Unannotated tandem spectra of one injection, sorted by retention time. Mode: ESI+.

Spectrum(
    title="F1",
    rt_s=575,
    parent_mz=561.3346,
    mass_to_charge=[90.9767,158.9648,226.9503,310.3036,515.3155,558.0629,558.6943,558.8265,559.3766,559.5159],
    RelativeIntensity=[0.16,0.12,0.18,0.16,0.17,0.11,0.11,0.17,1.00,0.90]
)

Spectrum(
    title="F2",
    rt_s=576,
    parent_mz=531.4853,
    mass_to_charge=[90.9771,158.9371,158.9618,226.9490,226.9804,331.9495,337.0990,362.9283,490.9909,531.4861],
    RelativeIntensity=[0.03,0.02,0.04,0.12,0.02,0.02,0.02,0.02,0.02,1.00]
)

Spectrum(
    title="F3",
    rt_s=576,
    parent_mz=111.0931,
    mass_to_charge=[88.0049,97.0107,98.0070,111.0925],
    RelativeIntensity=[0.07,0.15,0.07,1.00]
)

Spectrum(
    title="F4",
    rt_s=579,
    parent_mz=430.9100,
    mass_to_charge=[90.9767,158.9631,170.0289,195.9702,226.9503,227.9458,320.8599,362.9183,428.3048,429.2751],
    RelativeIntensity=[0.15,0.16,0.08,0.08,1.00,0.08,0.09,0.09,0.12,0.29]
)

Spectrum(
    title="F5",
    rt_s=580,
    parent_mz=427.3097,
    mass_to_charge=[90.9760,162.1149,165.0886,189.0284,195.1435,216.9203,226.9479,233.0245,243.8564,427.3038],
    RelativeIntensity=[0.22,0.06,0.10,0.07,0.06,0.06,0.26,0.08,0.07,1.00]
)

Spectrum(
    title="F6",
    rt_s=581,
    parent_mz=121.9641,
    mass_to_charge=[121.9657,122.0708,122.0956],
    RelativeIntensity=[1.00,0.19,0.57]
)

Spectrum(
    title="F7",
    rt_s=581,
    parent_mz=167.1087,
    mass_to_charge=[80.9505,84.0453,124.0866,124.9644,125.0734,129.8713,134.9167],
    RelativeIntensity=[0.04,0.06,1.00,0.03,0.06,0.05,0.03]
)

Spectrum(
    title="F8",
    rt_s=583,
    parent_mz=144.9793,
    mass_to_charge=[121.9656,131.9613,144.9812],
    RelativeIntensity=[1.00,0.11,0.26]
)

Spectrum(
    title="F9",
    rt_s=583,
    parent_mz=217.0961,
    mass_to_charge=[80.9470,90.9756,123.0790,148.9284,158.0702,161.1019,173.9815,177.1369,191.0907,198.1118],
    RelativeIntensity=[1.00,0.64,0.30,0.25,0.26,0.26,0.30,0.29,0.41,0.64]
)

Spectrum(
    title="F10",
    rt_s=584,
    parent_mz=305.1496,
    mass_to_charge=[80.0474,88.9756,91.0549,101.0700,104.0105,170.0296,259.2068,303.1470,303.1785,305.1534],
    RelativeIntensity=[0.09,0.06,0.06,0.07,0.10,0.10,0.07,0.10,0.10,1.00]
)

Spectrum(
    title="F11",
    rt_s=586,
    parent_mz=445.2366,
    mass_to_charge=[80.9471,135.0042,158.9609,195.9731,389.1654,399.2274,400.2346,443.2169,443.3373,445.2350],
    RelativeIntensity=[0.08,0.05,0.06,0.06,0.13,0.09,0.06,0.09,0.51,1.00]
)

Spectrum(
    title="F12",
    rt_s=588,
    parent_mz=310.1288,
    mass_to_charge=[90.9785,152.9660,153.0508,173.0794,202.9924,230.1631,240.9659,254.0530,270.2735,308.1676],
    RelativeIntensity=[0.54,0.77,0.56,0.50,0.62,0.48,0.48,0.58,0.81,1.00]
)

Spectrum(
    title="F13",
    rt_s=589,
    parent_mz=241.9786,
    mass_to_charge=[107.9654,121.1066,130.9720,141.1622,161.1079,195.9668,196.0419,203.1481,213.9894,217.0229],
    RelativeIntensity=[1.00,0.26,0.53,0.37,0.26,0.27,0.29,0.33,0.51,0.32]
)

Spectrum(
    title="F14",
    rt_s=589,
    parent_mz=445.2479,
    mass_to_charge=[90.9776,193.1170,195.9741,243.9378,263.9558,331.9469,399.2306,443.2180,443.2918,443.3340],
    RelativeIntensity=[0.14,0.10,0.17,0.13,0.14,0.11,0.33,0.18,0.21,1.00]
)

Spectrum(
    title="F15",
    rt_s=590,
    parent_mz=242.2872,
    mass_to_charge=[90.9789,107.9671,124.0889,173.9858,174.9563,175.0323,195.9675,200.9810,227.1325,242.2839],
    RelativeIntensity=[0.20,0.16,0.08,0.14,0.09,0.06,0.09,0.06,0.07,1.00]
)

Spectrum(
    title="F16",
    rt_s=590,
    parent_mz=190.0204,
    mass_to_charge=[87.9782,103.9821,104.0082,105.9846,108.0606,120.9860,147.0102,148.0865,172.0891,190.0193],
    RelativeIntensity=[0.52,0.15,1.00,0.13,0.12,0.24,0.22,0.18,0.12,0.13]
)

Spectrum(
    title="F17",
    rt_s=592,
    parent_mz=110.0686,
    mass_to_charge=[88.0060,92.0489,97.0088,106.0090,110.0706],
    RelativeIntensity=[0.10,0.10,0.11,0.03,1.00]
)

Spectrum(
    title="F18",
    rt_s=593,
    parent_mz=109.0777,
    mass_to_charge=[107.9797,108.0779,108.9999,109.0759],
    RelativeIntensity=[0.03,0.13,0.05,1.00]
)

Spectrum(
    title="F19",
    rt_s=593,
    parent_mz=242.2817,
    mass_to_charge=[87.9762,107.9602,173.1060,183.1760,195.9733,199.1249,203.0822,208.0732,213.9831,224.0987],
    RelativeIntensity=[0.94,0.56,0.82,0.59,0.71,0.74,0.62,0.62,1.00,0.82]
)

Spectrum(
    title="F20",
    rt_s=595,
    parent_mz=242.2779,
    mass_to_charge=[86.9905,90.9772,107.9668,158.0700,160.0541,161.0551,161.0766,195.9697,215.1189,226.1244],
    RelativeIntensity=[0.26,0.41,0.86,0.35,0.28,0.21,0.28,1.00,0.21,0.23]
)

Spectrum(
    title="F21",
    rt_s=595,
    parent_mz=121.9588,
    mass_to_charge=[83.0535],
    RelativeIntensity=[1.00]
)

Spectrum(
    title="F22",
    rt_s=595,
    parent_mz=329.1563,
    mass_to_charge=[75.9558,90.9776,104.0125,124.0887,149.0566,195.9695,207.1284,207.1496,284.1601,329.1555],
    RelativeIntensity=[0.07,0.24,0.08,0.09,0.08,0.07,0.08,0.07,0.15,1.00]
)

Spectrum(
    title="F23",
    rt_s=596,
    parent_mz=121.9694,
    mass_to_charge=[121.9638,122.0670,122.0956],
    RelativeIntensity=[1.00,0.09,0.72]
)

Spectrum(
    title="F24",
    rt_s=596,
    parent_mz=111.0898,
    mass_to_charge=[97.0098,106.0206,111.0916],
    RelativeIntensity=[0.07,0.13,1.00]
)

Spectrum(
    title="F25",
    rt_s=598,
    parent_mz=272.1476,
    mass_to_charge=[90.9756,135.0050,148.0879,171.0915,198.0999,205.0822,230.1407,231.1251,270.2735,272.1503],
    RelativeIntensity=[0.07,0.14,0.09,0.08,0.13,0.10,0.29,0.06,0.15,1.00]
)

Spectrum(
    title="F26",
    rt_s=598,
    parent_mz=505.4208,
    mass_to_charge=[133.0953,138.0633,158.9647,298.9771,337.0970,458.2819,503.2342,503.2851,503.3520,505.4273],
    RelativeIntensity=[0.09,0.11,0.09,0.14,0.14,0.12,0.23,1.00,0.15,0.39]
)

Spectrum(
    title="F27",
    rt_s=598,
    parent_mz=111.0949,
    mass_to_charge=[97.0159,109.0182,111.0910],
    RelativeIntensity=[0.09,0.11,1.00]
)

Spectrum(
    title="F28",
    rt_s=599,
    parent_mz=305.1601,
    mass_to_charge=[87.9780,104.0117,125.0330,168.0345,170.0280,212.2337,257.9828,258.0059,303.1893,305.1557],
    RelativeIntensity=[0.09,0.13,0.09,0.14,0.25,0.09,0.07,0.17,0.09,1.00]
)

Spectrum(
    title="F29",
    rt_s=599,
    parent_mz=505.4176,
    mass_to_charge=[151.0146,233.0314,319.1828,333.2107,370.0027,373.2325,503.2352,503.2794,503.3629,505.4164],
    RelativeIntensity=[0.05,0.11,0.06,0.06,0.05,0.07,0.07,1.00,0.08,0.13]
)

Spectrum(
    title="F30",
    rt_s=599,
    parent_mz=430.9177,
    mass_to_charge=[90.9751,158.9416,158.9638,213.9211,226.9514,312.7314,365.1341,428.2312,428.3111,429.2864],
    RelativeIntensity=[0.19,0.08,0.24,0.06,1.00,0.06,0.15,0.05,0.19,0.32]
)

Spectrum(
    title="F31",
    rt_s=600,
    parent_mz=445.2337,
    mass_to_charge=[90.9784,158.9637,226.9576,263.9570,277.0393,399.2316,443.2267,443.2915,443.3325,445.2357],
    RelativeIntensity=[0.06,0.05,0.06,0.08,0.05,0.06,0.08,0.08,0.45,1.00]
)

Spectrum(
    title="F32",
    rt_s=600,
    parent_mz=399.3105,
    mass_to_charge=[85.0781,137.0570,147.1156,153.0605,162.9927,190.1754,197.0742,323.1463,397.3270,399.3083],
    RelativeIntensity=[0.03,0.04,0.03,0.04,0.04,0.04,0.03,0.03,0.03,1.00]
)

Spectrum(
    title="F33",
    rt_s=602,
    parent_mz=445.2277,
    mass_to_charge=[136.9256,187.0439,195.9705,240.8862,241.0446,259.0288,311.1438,331.9378,443.2140,443.3297],
    RelativeIntensity=[0.11,0.10,0.15,0.10,0.10,0.14,0.13,0.16,0.14,1.00]
)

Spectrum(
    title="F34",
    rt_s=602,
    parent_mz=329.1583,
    mass_to_charge=[90.9759,124.0874,137.0928,148.0108,149.0562,207.1272,263.9587,292.1214,327.1438,329.1585],
    RelativeIntensity=[0.25,0.16,0.08,0.16,0.10,0.19,0.09,0.09,0.12,1.00]
)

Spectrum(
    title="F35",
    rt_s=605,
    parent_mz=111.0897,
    mass_to_charge=[97.0033,99.8808,111.0905],
    RelativeIntensity=[0.06,0.11,1.00]
)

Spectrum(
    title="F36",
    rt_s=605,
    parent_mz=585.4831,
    mass_to_charge=[195.9674,226.9454,335.9837,337.0997,368.9516,582.3644,582.3802,582.8707,583.3824,585.4912],
    RelativeIntensity=[0.14,0.10,0.09,0.21,0.08,0.29,0.32,0.43,0.14,1.00]
)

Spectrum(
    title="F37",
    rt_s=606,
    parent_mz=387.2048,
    mass_to_charge=[147.0111,168.0370,170.0260,190.0232,191.0189,216.9188,255.1194,385.1710,385.2567,385.2880],
    RelativeIntensity=[0.39,0.46,0.63,0.45,0.35,0.38,0.65,0.71,1.00,0.82]
)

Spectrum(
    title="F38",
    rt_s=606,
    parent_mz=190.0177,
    mass_to_charge=[87.9761,104.0082,105.0067,122.0192,125.0724,140.0546,144.9769,147.0175,172.0850,174.0887],
    RelativeIntensity=[0.41,1.00,0.11,0.11,0.09,0.13,0.07,0.12,0.12,0.08]
)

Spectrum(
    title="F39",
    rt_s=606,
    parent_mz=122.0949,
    mass_to_charge=[121.0770,121.9123,121.9648,122.0706,122.0978],
    RelativeIntensity=[0.07,0.04,1.00,0.20,0.40]
)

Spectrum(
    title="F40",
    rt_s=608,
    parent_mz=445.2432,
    mass_to_charge=[90.9779,226.9160,259.0324,263.9569,331.9509,399.2368,443.2044,443.2511,443.3359,445.2378],
    RelativeIntensity=[0.14,0.05,0.09,0.10,0.13,0.06,0.08,0.06,0.24,1.00]
)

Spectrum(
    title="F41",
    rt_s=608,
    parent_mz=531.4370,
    mass_to_charge=[90.9755,148.0073,158.9628,216.9278,226.9257,226.9489,263.9594,324.9561,529.3536,529.4025],
    RelativeIntensity=[0.35,0.15,0.40,0.15,0.13,1.00,0.14,0.12,0.14,0.16]
)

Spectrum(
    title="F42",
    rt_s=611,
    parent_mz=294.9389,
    mass_to_charge=[90.9779,91.0150,158.9355,158.9636,159.9644,168.0416,195.0998,207.0984,226.9494,237.1074],
    RelativeIntensity=[1.00,0.09,0.08,0.70,0.17,0.10,0.10,0.09,0.66,0.13]
)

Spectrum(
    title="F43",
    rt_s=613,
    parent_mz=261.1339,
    mass_to_charge=[90.9737,125.0306,126.0266,158.9630,182.0786,214.0273,218.0969,220.1646,245.1591,259.0975],
    RelativeIntensity=[0.97,0.36,1.00,0.37,0.24,0.23,0.41,0.31,0.44,0.26]
)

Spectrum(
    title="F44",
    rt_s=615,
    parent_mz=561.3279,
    mass_to_charge=[158.9637,226.9449,341.0038,358.9629,492.9953,559.3121,559.3809,559.4283,559.5117,561.3248],
    RelativeIntensity=[0.06,0.14,0.06,0.11,0.06,0.15,0.37,0.08,0.53,1.00]
)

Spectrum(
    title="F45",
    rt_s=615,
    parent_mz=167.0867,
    mass_to_charge=[81.0448,84.0435,109.0746,123.0993,124.0857,125.0848,127.1219,149.0783,151.0085,165.1434],
    RelativeIntensity=[0.03,0.10,0.04,0.05,1.00,0.31,0.04,0.05,0.05,0.06]
)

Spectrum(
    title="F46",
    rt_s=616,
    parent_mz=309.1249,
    mass_to_charge=[82.9470,90.9750,107.9634,167.1181,175.0335,177.0220,238.1119,253.1368,307.1466,307.1724],
    RelativeIntensity=[0.89,0.45,0.47,0.45,0.81,0.53,0.45,0.45,1.00,0.78]
)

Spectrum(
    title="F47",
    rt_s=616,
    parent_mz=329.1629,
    mass_to_charge=[90.9758,137.0569,149.0592,158.9640,190.9644,207.1249,327.1812,327.2106,327.2501,329.1595],
    RelativeIntensity=[0.38,0.12,0.13,0.10,0.08,0.12,0.08,0.11,0.15,1.00]
)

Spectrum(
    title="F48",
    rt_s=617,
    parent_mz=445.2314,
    mass_to_charge=[90.9750,195.9708,233.0234,263.9516,331.9353,389.1717,400.2368,443.2370,443.3360,445.2377],
    RelativeIntensity=[0.05,0.05,0.05,0.05,0.06,0.08,0.06,0.10,0.41,1.00]
)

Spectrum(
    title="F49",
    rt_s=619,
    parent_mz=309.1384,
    mass_to_charge=[100.1104,123.0406,181.0798,184.9789,195.9699,205.0356,221.1553,249.1205,251.1181,307.1606],
    RelativeIntensity=[0.48,0.41,0.54,0.42,1.00,0.38,0.45,0.61,0.36,0.80]
)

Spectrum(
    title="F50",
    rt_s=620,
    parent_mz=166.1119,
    mass_to_charge=[81.0452,83.0600,124.0591,124.0862,125.0708,148.0847,149.0813],
    RelativeIntensity=[0.05,0.04,0.03,1.00,0.10,0.06,0.07]
)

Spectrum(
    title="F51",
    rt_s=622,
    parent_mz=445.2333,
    mass_to_charge=[172.9783,195.9705,213.9845,315.0880,331.9434,389.1751,399.2383,443.2349,443.3321,445.2360],
    RelativeIntensity=[0.05,0.05,0.07,0.04,0.10,0.10,0.06,0.06,0.51,1.00]
)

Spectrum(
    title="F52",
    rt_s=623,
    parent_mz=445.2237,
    mass_to_charge=[175.0361,196.9690,226.9532,233.0167,263.9563,315.0911,399.2426,399.9356,443.2862,443.3329],
    RelativeIntensity=[0.14,0.12,0.14,0.14,0.14,0.17,0.22,0.19,0.15,1.00]
)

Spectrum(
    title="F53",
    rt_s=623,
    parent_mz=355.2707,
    mass_to_charge=[80.9448,105.0006,132.9907,139.0749,173.9871,217.0122,219.0549,233.0679,288.9377,317.2030],
    RelativeIntensity=[1.00,0.73,0.73,0.82,0.76,0.82,0.76,0.85,0.76,0.97]
)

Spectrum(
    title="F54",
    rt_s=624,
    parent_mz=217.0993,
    mass_to_charge=[80.9489,90.9786,136.0894,148.0117,151.1168,151.9406,160.0985,173.1418,177.0146,215.0891],
    RelativeIntensity=[1.00,0.34,0.28,0.28,0.35,0.28,0.34,0.38,0.34,0.28]
)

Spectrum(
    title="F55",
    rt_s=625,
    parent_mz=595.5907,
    mass_to_charge=[226.9490,254.0979,263.9600,282.2807,331.9442,362.9272,368.9416,386.9642,399.9297,504.9255],
    RelativeIntensity=[0.30,0.18,0.34,0.20,0.23,0.21,0.30,0.35,0.19,1.00]
)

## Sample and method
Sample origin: Homo sapiens
MS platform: impact
Study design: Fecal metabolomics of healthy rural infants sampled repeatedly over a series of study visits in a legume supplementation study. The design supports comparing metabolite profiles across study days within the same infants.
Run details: extract: ethanol-water (9:1); clinical group: healthy; method: C18 reverse phase, ESI positive, Maxis Impact HD; material: feces; time: day 24
Dataset: Malawi Legume Study
Repository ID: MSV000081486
